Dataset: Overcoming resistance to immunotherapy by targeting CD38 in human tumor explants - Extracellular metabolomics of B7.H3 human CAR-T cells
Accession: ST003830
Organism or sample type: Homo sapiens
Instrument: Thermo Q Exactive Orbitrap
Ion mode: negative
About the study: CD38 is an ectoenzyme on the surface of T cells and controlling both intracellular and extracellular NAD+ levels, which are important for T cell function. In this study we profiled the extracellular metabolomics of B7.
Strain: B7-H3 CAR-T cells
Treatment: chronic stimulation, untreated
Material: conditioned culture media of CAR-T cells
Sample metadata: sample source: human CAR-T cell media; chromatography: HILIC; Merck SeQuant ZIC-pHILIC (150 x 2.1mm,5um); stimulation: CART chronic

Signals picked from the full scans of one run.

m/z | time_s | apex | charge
151.040 | 123 | 9.6e5 | -
434.018 | 124 | 1.6e6 | -
155.107 | 124 | 1.4e6 | -
229.017 | 124 | 9.1e5 | -
137.940 | 124 | 5.9e5 | -
663.193 | 124 | 5.7e5 | -
305.096 | 125 | 2.7e6 | -
199.006 | 125 | 2.6e6 | -
507.055 | 125 | 1.5e6 | -
418.076 | 125 | 1.3e6 | -
128.017 | 125 | 1.0e6 | -
356.076 | 125 | 9.1e5 | -
208.043 | 125 | 6.5e5 | -
288.619 | 125 | 5.5e5 | -
143.071 | 126 | 1.8e6 | -
228.126 | 126 | 1.4e6 | -
233.092 | 126 | 1.2e6 | -
323.106 | 126 | 1.1e6 | -
242.175 | 126 | 1.1e6 | -
329.093 | 126 | 1.1e6 | -
190.033 | 126 | 9.1e5 | -
287.085 | 126 | 8.1e5 | -
395.066 | 126 | 7.4e5 | -
123.081 | 126 | 3.3e5 | -
759.241 | 126 | 3.0e5 | -
185.097 | 127 | 2.1e6 | -
347.243 | 127 | 1.6e6 | -
521.104 | 127 | 1.2e6 | -
495.125 | 127 | 1.1e6 | -
615.232 | 127 | 6.5e5 | -
187.014 | 127 | 6.3e5 | -
373.084 | 127 | 4.8e5 | -
170.073 | 127 | 4.8e5 | -
343.088 | 127 | 3.9e5 | -
201.067 | 127 | 3.0e5 | -
188.006 | 128 | 7.3e5 | -
173.118 | 128 | 6.8e5 | -
107.050 | 129 | 2.3e6 | -
514.283 | 129 | 2.2e6 | 1
107.036 | 129 | 2.2e6 | -
106.041 | 129 | 1.7e6 | -
319.075 | 129 | 1.2e6 | -
145.052 | 129 | 1.1e6 | -
132.056 | 129 | 1.0e6 | -
159.102 | 129 | 8.2e5 | -
168.103 | 129 | 8.0e5 | -
131.036 | 129 | 7.9e5 | -
148.051 | 129 | 6.4e5 | -
242.012 | 129 | 6.2e5 | -
142.099 | 129 | 6.2e5 | -
281.560 | 129 | 6.1e5 | -
163.062 | 129 | 5.6e5 | -
319.227 | 129 | 5.6e5 | -
122.036 | 129 | 4.9e5 | -
118.041 | 129 | 4.5e5 | -
155.086 | 129 | 4.3e5 | -
285.206 | 129 | 4.0e5 | -
165.103 | 129 | 3.9e5 | -
136.051 | 129 | 3.8e5 | -
147.067 | 129 | 3.0e5 | -
207.077 | 129 | 3.0e5 | -
230.012 | 129 | 2.8e5 | -
189.078 | 129 | 2.5e5 | -
506.159 | 131 | 2.1e6 | 1
171.102 | 131 | 1.7e6 | -
301.120 | 131 | 1.5e6 | -
349.086 | 131 | 1.4e6 | 1
141.092 | 131 | 1.0e6 | -
196.097 | 131 | 9.1e5 | -
195.113 | 131 | 8.0e5 | -
127.076 | 131 | 6.7e5 | -
221.154 | 131 | 6.1e5 | -
285.125 | 131 | 5.7e5 | -
145.087 | 131 | 5.3e5 | -
183.102 | 131 | 5.3e5 | -
190.050 | 131 | 4.4e5 | -
264.984 | 131 | 4.2e5 | -
512.268 | 131 | 3.9e5 | -
283.191 | 131 | 3.8e5 | -
261.106 | 131 | 3.7e5 | -
134.036 | 131 | 3.5e5 | -
79.957 | 131 | 3.1e5 | -
390.123 | 131 | 3.0e5 | -
504.147 | 132 | 2.4e6 | 1
464.301 | 132 | 2.2e6 | 1
237.124 | 132 | 2.2e6 | -
297.134 | 132 | 2.1e6 | 1
538.131 | 132 | 1.9e6 | -
152.108 | 132 | 1.5e6 | -
178.087 | 132 | 1.4e6 | -
245.129 | 132 | 1.4e6 | 1
215.092 | 132 | 1.3e6 | -
174.056 | 132 | 1.2e6 | -
473.203 | 132 | 1.2e6 | 1
185.027 | 132 | 1.2e6 | -
391.124 | 132 | 1.2e6 | 1
372.099 | 132 | 9.5e5 | -
487.120 | 132 | 9.3e5 | 1
255.630 | 132 | 8.6e5 | -
157.087 | 132 | 8.3e5 | -
